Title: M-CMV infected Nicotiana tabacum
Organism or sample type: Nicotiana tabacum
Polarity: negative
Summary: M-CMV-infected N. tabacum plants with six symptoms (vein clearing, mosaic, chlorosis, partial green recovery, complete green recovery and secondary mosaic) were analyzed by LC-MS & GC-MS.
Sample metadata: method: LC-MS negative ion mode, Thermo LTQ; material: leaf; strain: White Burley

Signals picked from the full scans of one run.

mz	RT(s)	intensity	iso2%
86.3	15	9.7e2	-
405.1	33	3.3e3	-
86.4	33	1.1e3	-
612.9	33	1.0e3	-
427.1	33	1.6e3	-
85.1	33	1.2e3	-
638.3	33	1.1e3	-
219.0	33	1.0e3	-
390.1	33	1.0e3	-
596.9	33	9.5e2	-
246.9	33	5.1e2	-
391.2	34	3.1e3	-
407.1	34	3.1e3	-
408.2	34	2.1e3	-
364.7	36	3.2e3	-
327.1	36	8.6e2	-
445.2	36	5.2e2	-
123.4	36	3.5e3	-
309.0	37	3.3e3	-
271.1	37	4.3e3	-
385.0	37	4.3e3	-
111.1	37	4.2e3	-
326.9	37	3.9e3	-
346.1	37	3.9e3	-
381.0	37	3.2e3	-
344.9	37	3.2e3	-
405.0	37	3.2e3	-
315.0	37	3.2e3	-
421.1	37	3.0e3	-
382.8	37	2.9e3	-
204.0	37	2.8e3	-
141.1	37	2.8e3	-
447.0	37	2.8e3	-
342.0	37	2.7e3	-
423.0	37	2.7e3	-
422.0	37	2.5e3	-
537.9	37	2.3e3	-
479.9	37	2.2e3	-
450.9	37	2.2e3	-
174.0	37	2.2e3	-
328.8	37	2.1e3	-
436.0	37	1.8e3	-
282.0	37	1.8e3	-
200.1	37	1.7e3	-
353.1	37	1.6e3	-
619.5	37	1.0e3	-
243.0	37	1.0e3	-
505.9	38	4.1e3	-
310.0	38	3.8e3	-
109.0	38	3.7e3	-
183.0	38	3.6e3	-
659.9	38	3.6e3	-
303.1	38	3.3e3	-
484.8	38	3.3e3	-
420.7	38	3.2e3	-
524.9	38	3.2e3	-
512.0	38	3.0e3	-
528.1	38	3.0e3	-
408.1	38	2.9e3	-
310.9	38	2.9e3	-
626.8	38	2.9e3	-
551.9	38	2.8e3	-
535.1	38	2.7e3	-
676.8	38	2.7e3	-
295.0	38	2.7e3	-
319.1	38	2.7e3	-
423.9	38	2.6e3	-
508.9	38	2.4e3	-
508.0	38	2.4e3	-
494.9	38	2.3e3	-
590.0	38	2.3e3	-
140.0	38	2.3e3	-
369.0	38	2.3e3	-
513.9	38	2.2e3	-
215.0	38	2.2e3	-
425.1	38	2.2e3	-
577.7	38	2.2e3	-
375.9	38	2.1e3	-
377.0	38	2.1e3	-
614.1	38	2.1e3	-
675.7	38	2.1e3	-
468.8	38	2.1e3	-
783.1	38	2.1e3	-
536.0	38	2.1e3	-
281.0	38	2.0e3	-
562.9	38	2.0e3	-
395.0	38	2.0e3	-
460.9	38	1.8e3	-
649.7	38	1.8e3	-
332.0	38	1.7e3	-
496.9	38	1.6e3	-
751.0	38	1.4e3	-
338.8	38	4.0e3	-
540.7	38	3.3e3	-
522.9	38	2.9e3	-
506.9	38	2.9e3	-
607.1	38	2.6e3	-
441.0	38	2.6e3	-
652.9	38	2.6e3	-
474.0	38	2.5e3	-
